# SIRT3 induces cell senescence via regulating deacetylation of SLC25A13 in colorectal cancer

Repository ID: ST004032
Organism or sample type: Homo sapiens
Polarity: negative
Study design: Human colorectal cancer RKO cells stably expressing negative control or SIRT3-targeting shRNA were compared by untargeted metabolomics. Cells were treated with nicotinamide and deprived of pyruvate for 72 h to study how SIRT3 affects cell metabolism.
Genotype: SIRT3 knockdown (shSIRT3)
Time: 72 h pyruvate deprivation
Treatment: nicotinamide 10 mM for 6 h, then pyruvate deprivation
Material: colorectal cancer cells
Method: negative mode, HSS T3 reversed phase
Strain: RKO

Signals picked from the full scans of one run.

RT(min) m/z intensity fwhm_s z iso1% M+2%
2.61 190.965 1.8e5 16 - - -
2.61 139.024 1.8e5 7 - - -
2.61 112.002 1.7e5 10 - - -
2.63 198.025 9.1e5 21 - - -
2.63 225.061 7.9e5 41 - - -
2.63 251.041 7.6e5 13 - - -
2.63 244.045 5.5e5 10 - - -
2.63 134.022 5.5e5 9 - - -
2.63 128.037 4.8e5 11 - - -
2.63 128.029 4.1e5 12 - - -
2.63 224.926 3.1e5 24 - - -
2.63 150.017 2.4e5 7 - - -
2.63 108.018 2.3e5 15 - - -
2.63 286.922 2.1e5 18 - - -
2.63 197.030 1.9e5 15 - - -
2.64 289.067 3.7e5 14 - - -
2.64 456.576 2.0e5 12 - - -
2.64 311.935 1.8e5 11 - - -
2.64 246.016 1.7e5 10 - - -
2.66 266.027 2.6e5 8 - - -
2.66 182.989 2.4e5 11 - - -
2.66 277.841 2.3e5 6 - - -
2.66 606.548 2.0e5 26 - - -
2.66 305.931 1.8e5 7 - - -
2.66 280.926 1.7e5 23 - - -
2.68 127.013 1.4e6 27 - - -
2.68 695.968 5.3e5 53 - - -
2.68 170.044 3.8e5 33 - - -
2.68 296.080 2.5e5 26 - - -
2.68 275.844 2.0e5 8 - - -
2.68 204.032 1.6e5 10 - - -
2.69 288.119 3.7e5 14 - - -
2.69 292.930 2.4e5 7 - - -
2.69 277.936 1.9e5 5 - - -
2.69 213.888 1.9e5 6 - - -
2.71 90.026 1.5e6 17 - - -
2.71 352.853 2.8e5 13 - - -
2.71 650.516 2.6e5 7 2 53 -
2.71 704.999 2.2e5 11 - - -
2.71 727.978 2.1e5 7 - - -
2.71 257.818 1.8e5 7 - - -
2.71 814.559 1.7e5 16 - - -
2.71 535.035 1.7e5 36 - - -
2.71 397.887 1.6e5 4 - - -
2.73 78.957 1.3e6 24 - - -
2.73 302.098 4.9e5 25 - - -
2.73 205.838 4.1e5 8 - - -
2.73 207.835 3.8e5 10 - - -
2.73 252.915 2.9e5 13 - - -
2.73 384.031 2.6e5 14 - - -
2.73 217.864 2.6e5 9 - - -
2.73 205.934 2.4e5 24 - - -
2.73 150.054 2.1e5 9 - - -
2.74 363.054 1.2e6 18 - - -
2.74 195.809 7.7e5 16 - - -
2.74 199.803 4.4e5 20 - - -
2.74 307.855 3.4e5 10 - - -
2.74 726.971 2.6e5 11 - - -
2.74 154.060 2.1e5 6 - - -
2.74 222.829 2.1e5 11 - - -
2.74 606.562 1.7e5 20 - - -
2.76 197.806 9.0e5 16 - - -
2.76 707.998 4.2e5 29 1 24 33
2.76 566.049 2.3e5 35 - - -
2.76 224.826 2.2e5 10 - - -
2.76 309.855 2.0e5 9 - - -
2.76 746.999 1.7e5 38 - - -
2.76 506.971 1.7e5 8 - - -
2.76 201.800 1.6e5 7 - - -
2.78 121.028 1.5e6 107 - - -
2.78 168.065 8.6e5 11 1 15 -
2.78 99.007 6.5e5 83 - - -
2.79 142.049 8.3e5 7 - - -
2.81 427.139 1.8e5 7 - - -
2.83 91.002 9.2e5 12 - - -
2.83 277.860 2.8e5 13 - - -
2.83 292.925 1.6e5 8 - - -
2.83 145.085 1.6e5 7 - - -
2.84 164.056 1.2e6 12 - - -
2.84 279.857 2.5e5 16 - - -
2.84 364.054 2.5e5 15 - - -
2.84 117.013 2.0e5 6 - - -
2.84 969.129 1.9e5 13 - - -
2.86 101.023 1.9e6 36 - - -
2.86 241.883 3.4e5 19 - - -
2.86 243.880 2.1e5 20 - - -
2.88 172.953 1.7e5 11 - - -
2.89 364.081 1.1e6 16 1 19 -
2.89 132.866 6.9e5 15 - - -
2.89 162.018 4.7e5 58 - - -
2.89 251.912 4.0e5 19 - - -
2.89 174.976 2.7e5 20 - - -
2.89 402.993 1.8e5 38 - - -
2.91 307.033 1.3e6 23 - - -
2.91 654.057 2.2e5 18 - - -
2.93 635.032 3.2e5 41 - - -
2.93 218.943 2.3e5 19 - - -
2.93 631.530 1.8e5 17 2 85 -
2.93 437.941 1.6e5 5 - - -
2.94 659.987 1.2e6 87 1 33 -
2.94 261.941 1.1e6 20 - - -
2.94 201.995 4.6e5 19 - - -
2.94 302.032 4.3e5 20 - - -
2.94 96.836 3.3e5 9 - - -
2.94 117.014 2.6e5 12 - - -
2.96 793.086 4.9e5 32 - - -
2.96 206.914 4.6e5 21 - - -
2.96 606.152 2.0e5 37 - - -
2.96 236.977 1.6e5 19 - - -
2.98 131.033 1.0e6 21 - - -
2.98 91.002 9.0e5 8 - - -
2.98 214.995 2.9e5 17 - - -
2.98 116.976 1.6e5 15 - - -
2.99 130.049 8.3e5 10 - - -
2.99 347.030 5.0e5 19 - - -
2.99 117.013 3.1e5 16 - - -
2.99 301.024 2.8e5 20 - - -
2.99 550.145 2.8e5 14 - - -
2.99 199.096 1.8e5 13 - - -
2.99 208.911 1.6e5 11 - - -
2.99 364.020 1.6e5 11 - - -
3.01 216.943 1.0e6 20 - - -
3.01 257.027 7.8e5 16 - - -
3.01 606.113 7.7e5 26 - - -
3.01 208.027 3.8e5 15 - - -
3.01 606.138 3.6e5 78 - - -
3.01 288.965 2.6e5 16 - - -
3.01 681.516 2.0e5 23 - - -
3.03 99.007 1.1e6 21 - - -
3.03 287.956 7.2e5 16 - - -
3.03 656.072 7.0e5 62 - - -
3.03 185.005 6.7e5 20 - - -
3.03 638.062 4.2e5 61 1 28 -
3.03 640.077 4.2e5 59 - - -
3.03 936.069 2.9e5 29 1 60 -
3.03 233.934 2.0e5 15 - - -
3.04 257.946 6.7e5 20 - - -
3.04 233.946 5.1e5 22 - - -
3.04 622.066 4.2e5 53 - - -
3.04 96.836 3.3e5 9 - - -
3.04 610.082 2.0e5 36 - - -
3.04 352.011 1.8e5 8 - - -
3.04 200.970 1.8e5 21 - - -
3.04 607.127 1.8e5 41 - - -
3.04 306.028 1.7e5 7 - - -
3.06 468.128 5.9e5 25 - - -
3.06 700.995 3.9e5 39 1 31 -
3.06 304.032 3.7e5 19 - - -
3.06 209.065 1.9e5 6 - - -
3.08 130.086 1.3e6 16 - - -
3.08 604.055 3.9e5 55 - - -
3.09 432.118 3.0e5 15 - - -
3.11 634.033 8.8e5 56 2 48 -
3.11 655.064 3.7e5 72 - - -
3.11 936.570 3.4e5 13 - - -
3.11 151.519 2.9e5 80 - - -
3.11 231.097 2.8e5 9 - - -
3.11 654.988 1.7e5 11 - - -
3.13 188.055 2.1e6 15 1 9 -
3.13 361.088 7.4e5 16 1 16 -
3.13 248.076 2.0e5 15 - - -
3.13 606.566 1.7e5 16 - - -
3.13 794.089 1.7e5 23 - - -
3.14 690.023 2.4e5 43 - - -
3.14 635.532 1.9e5 38 - - -
3.16 698.075 9.6e5 25 2 49 -
3.16 248.921 3.2e5 44 - - -
3.16 160.060 1.8e5 16 - - -
3.16 625.045 1.8e5 20 - - -
3.18 791.085 6.2e5 31 1 35 -
3.19 147.028 1.0e6 18 - - -
3.19 275.009 8.8e5 31 - - -
3.19 790.077 5.1e5 32 - - -
3.19 248.022 1.7e5 14 - - -
3.19 921.172 1.7e5 14 - - -
3.19 319.035 1.7e5 13 - - -
3.21 130.085 1.9e6 8 - - -
3.21 121.028 1.5e6 4 - - -
3.21 438.117 1.0e6 41 1 26 -
3.21 78.957 1.0e6 18 - - -
3.21 171.018 3.3e5 19 - - -
3.21 274.021 2.5e5 10 - - -
3.21 146.023 2.5e5 56 - - -
3.21 635.062 2.3e5 22 - - -
3.21 491.192 2.0e5 10 - - -
3.21 145.929 1.9e5 22 - - -
3.21 355.073 1.8e5 10 - - -
3.21 657.074 1.8e5 27 - - -
3.21 174.076 1.8e5 14 - - -
3.23 317.019 9.2e5 16 1 15 -
3.23 363.106 9.1e5 14 1 13 42
3.23 131.033 8.7e5 9 - - -
3.23 321.014 8.4e5 25 - - -
3.23 132.866 7.3e5 15 - - -
3.23 265.988 5.4e5 13 - - -
3.23 402.108 2.2e5 11 - - -
3.23 353.077 2.1e5 14 - - -
3.23 605.589 2.1e5 46 - - -
3.24 633.533 9.2e5 66 - - -
3.24 406.103 9.0e5 13 1 21 -
3.24 360.098 4.9e5 14 - - -
3.24 411.085 4.3e5 16 1 26 82
3.24 256.093 3.6e5 14 - - -
3.24 361.106 3.2e5 13 - - -
3.24 209.065 2.0e5 5 - - -
3.24 541.171 2.0e5 12 - - -
3.24 415.080 1.8e5 12 - - -
3.24 88.995 1.8e5 42 - - -
3.26 130.085 2.0e6 7 1 6 -
3.26 103.918 8.3e5 31 - - -
3.26 326.109 6.0e5 14 - - -
3.26 280.012 3.4e5 23 - - -
3.26 293.007 2.6e5 14 - - -
3.26 275.020 2.2e5 13 - - -
3.26 308.097 2.2e5 19 - - -
3.26 306.991 1.9e5 13 - - -
3.26 795.082 1.8e5 32 - - -
3.26 605.582 1.6e5 8 - - -
3.28 473.072 8.2e5 11 1 31 -
3.28 103.038 7.1e5 13 - - -
3.28 456.083 3.1e5 16 - - -
3.28 343.098 2.1e5 19 - - -
3.28 410.077 1.9e5 13 - - -
3.28 344.109 1.7e5 14 - - -
3.28 606.547 1.6e5 11 - - -
3.29 101.023 2.0e6 36 - - -
3.29 121.028 1.7e6 10 - - -
3.29 90.026 1.4e6 33 - - -
3.29 151.024 1.1e6 21 - - -
3.29 142.049 9.9e5 150 - - -
3.29 197.888 2.7e5 5 - - -
3.29 89.025 2.7e5 18 - - -
3.29 302.098 2.6e5 17 - - -
3.31 91.002 9.8e5 38 - - -
3.31 337.043 3.7e5 28 - - -
3.31 723.566 2.4e5 17 - - -
3.31 115.013 1.7e5 19 - - -
3.33 342.095 1.2e6 38 - - -
3.33 392.074 2.8e5 39 - - -
3.33 141.018 2.6e5 73 - - -
3.33 324.031 2.1e5 27 - - -
3.33 113.059 2.1e5 5 - - -
3.34 150.054 2.1e5 17 - - -
3.36 127.013 1.5e6 10 - - -
3.38 248.053 9.2e5 23 - - -
3.38 366.998 4.8e5 19 - - -
3.38 840.057 3.5e5 10 - - -
3.38 723.065 3.4e5 17 - - -
3.38 171.101 1.8e5 50 - - -
3.38 605.590 1.7e5 12 - - -
3.38 163.038 1.7e5 18 - - -
3.39 523.051 6.9e5 11 - - -
3.39 324.988 5.9e5 10 - - -
3.39 841.064 5.3e5 15 1 46 58
3.39 425.069 4.5e5 32 - - -
3.39 383.121 4.1e5 10 - - -
3.39 315.967 3.1e5 17 - - -
3.39 506.061 2.5e5 7 - - -
3.39 478.053 2.1e5 6 - - -
3.41 370.993 5.3e5 11 - - -
3.41 196.060 5.0e5 19 - - -
3.41 212.055 2.9e5 7 - - -
3.41 96.836 2.2e5 14 - - -
3.41 872.122 2.1e5 21 - - -
3.41 242.066 1.8e5 7 - - -
3.43 424.135 1.5e6 10 1 20 -
3.43 325.996 1.3e6 12 1 14 40
3.43 461.063 3.6e5 11 - - -
3.43 289.083 2.9e5 12 - - -
3.43 329.991 2.4e5 10 - - -
3.43 89.025 2.3e5 4 - - -
3.43 219.050 1.6e5 22 - - -
3.43 144.028 1.6e5 32 - - -
3.44 88.039 1.3e6 25 - - -
3.44 524.057 3.6e5 11 - - -
3.44 300.083 3.2e5 12 - - -
3.44 422.122 1.8e5 5 - - -
3.44 198.037 1.7e5 17 - - -
3.46 374.119 1.9e6 13 1 18 -
3.48 132.866 1.4e6 17 - - -
3.48 109.039 1.8e5 33 - - -
3.49 145.085 1.8e5 8 - - -
3.51 121.028 1.6e6 27 - - -
3.51 127.013 1.3e6 11 - - -
3.51 215.867 2.7e5 19 - - -
3.51 143.070 2.2e5 68 - - -
3.51 163.023 1.9e5 16 - - -
3.53 348.858 3.9e5 43 - - -
3.53 227.893 2.1e5 10 - - -
3.54 309.855 2.2e5 26 - - -
3.54 257.088 1.7e5 18 - - -
3.56 112.984 2.2e6 11 - - -
3.56 705.997 1.2e6 106 1 27 -
3.56 199.803 4.5e5 25 - - -
3.56 395.068 2.1e5 11 - - -
3.56 705.000 2.0e5 8 - - -
3.58 96.836 4.0e5 9 - - -
3.58 451.022 3.2e5 17 - - -
3.58 455.970 2.3e5 24 - - -
3.58 253.092 1.9e5 9 - - -
3.59 363.034 1.1e6 26 1 13 -
3.59 232.930 2.8e5 68 - - -
3.59 661.991 2.3e5 25 - - -
3.59 102.955 1.9e5 36 - - -
3.59 511.790 1.7e5 10 - - -
3.61 117.017 2.0e6 7 - - -
3.61 203.048 2.4e5 15 - - -
3.61 223.899 1.7e5 13 - - -
3.63 422.086 1.3e6 19 1 18 -
3.63 129.974 2.2e5 22 - - -
3.63 727.978 1.6e5 13 - - -
3.66 197.806 8.9e5 19 - - -
3.66 103.038 7.7e5 25 - - -
3.66 233.929 3.1e5 36 - - -
3.66 224.920 2.4e5 19 - - -
3.66 205.838 1.9e5 20 - - -
3.66 222.829 1.7e5 13 - - -
3.68 195.809 6.7e5 32 - - -
3.68 207.835 2.2e5 13 - - -
3.68 368.930 1.7e5 19 - - -
3.69 243.182 2.3e5 20 - - -
3.71 172.096 2.1e5 23 - - -
3.73 635.063 2.8e5 10 - - -
3.73 314.009 1.9e5 10 - - -
3.73 174.021 1.7e5 25 - - -
3.74 96.968 1.8e6 15 - - -
3.74 91.002 1.0e6 20 - - -
3.74 347.108 2.4e5 14 - - -
3.74 89.026 2.3e5 16 - - -
3.76 129.017 8.7e5 32 - - -
3.78 665.061 8.9e5 21 - - -
3.78 96.836 4.0e5 10 - - -
3.80 96.958 9.5e5 8 - - -
3.80 103.918 7.8e5 8 - - -
3.80 338.065 3.2e5 20 - - -
3.80 322.070 2.2e5 14 - - -
3.80 330.060 1.8e5 25 - - -
3.80 354.060 1.6e5 8 - - -
3.81 215.008 3.4e5 22 - - -
3.81 288.907 1.6e5 8 - - -
3.83 664.053 6.5e5 15 - - -
3.83 667.061 3.9e5 21 1 36 47
3.83 666.064 3.1e5 13 - - -
3.84 103.918 7.6e5 9 - - -
3.84 407.896 6.0e5 39 - - -
3.84 148.061 3.0e5 12 - - -
3.84 404.905 2.4e5 37 - - -
3.84 614.142 2.3e5 18 - - -
3.86 112.984 2.0e6 23 - - -
3.86 405.899 2.0e6 40 - - -
3.86 132.866 2.0e6 8 - - -
3.86 327.022 1.6e6 55 - - -
3.86 147.064 9.9e5 25 - - -
3.86 96.958 9.7e5 179 - - -
3.86 633.124 4.8e5 24 - - -
3.86 391.134 3.5e5 14 - - -
3.86 242.941 3.0e5 10 - - -
3.86 554.121 2.2e5 10 - - -
3.86 374.962 2.1e5 7 - - -
3.86 289.229 1.8e5 14 - - -
3.86 138.858 1.8e5 7 - - -
3.88 487.130 7.3e5 14 - - -
3.88 418.091 5.9e5 20 - - -
3.88 243.186 3.7e5 15 - - -
3.88 362.101 2.2e5 7 - - -
3.88 386.004 1.7e5 19 - - -
3.89 134.045 1.8e6 19 - - -
3.89 117.017 1.7e6 12 - - -
3.89 201.112 2.5e5 18 - - -
3.89 336.954 2.1e5 9 - - -
3.91 153.029 3.7e5 23 - - -
3.91 96.835 3.0e5 19 - - -
3.91 257.040 1.9e5 10 - - -
3.91 161.874 1.8e5 7 - - -
3.91 138.054 1.7e5 27 - - -
3.91 504.911 1.7e5 7 - - -
3.93 344.986 2.2e6 25 1 13 -
3.93 187.859 2.0e6 108 - - -
3.93 367.926 1.6e6 41 - - -
3.93 134.863 1.1e6 49 - - -
3.93 547.103 9.3e5 20 2 37 -
3.93 243.071 8.2e5 25 - - -
3.93 385.988 4.6e5 30 - - -
3.93 334.955 4.1e5 32 - - -
3.93 379.951 3.5e5 45 - - -
3.93 164.834 3.2e5 19 - - -
3.93 487.907 2.8e5 6 - - -
3.93 141.866 2.4e5 91 - - -
3.93 191.854 2.2e5 89 - - -
3.93 378.961 2.2e5 12 - - -
3.93 573.558 1.8e5 9 - - -
3.93 348.979 1.7e5 15 - - -
3.93 280.035 1.6e5 33 - - -
3.94 403.902 2.1e6 39 - - -
3.94 369.923 9.7e5 42 1 8 18
3.94 334.060 6.7e5 18 - - -
3.94 410.973 5.3e5 22 - - -
3.94 576.018 4.6e5 18 1 17 39
3.94 329.020 4.1e5 56 - - -
3.94 365.928 4.1e5 28 - - -
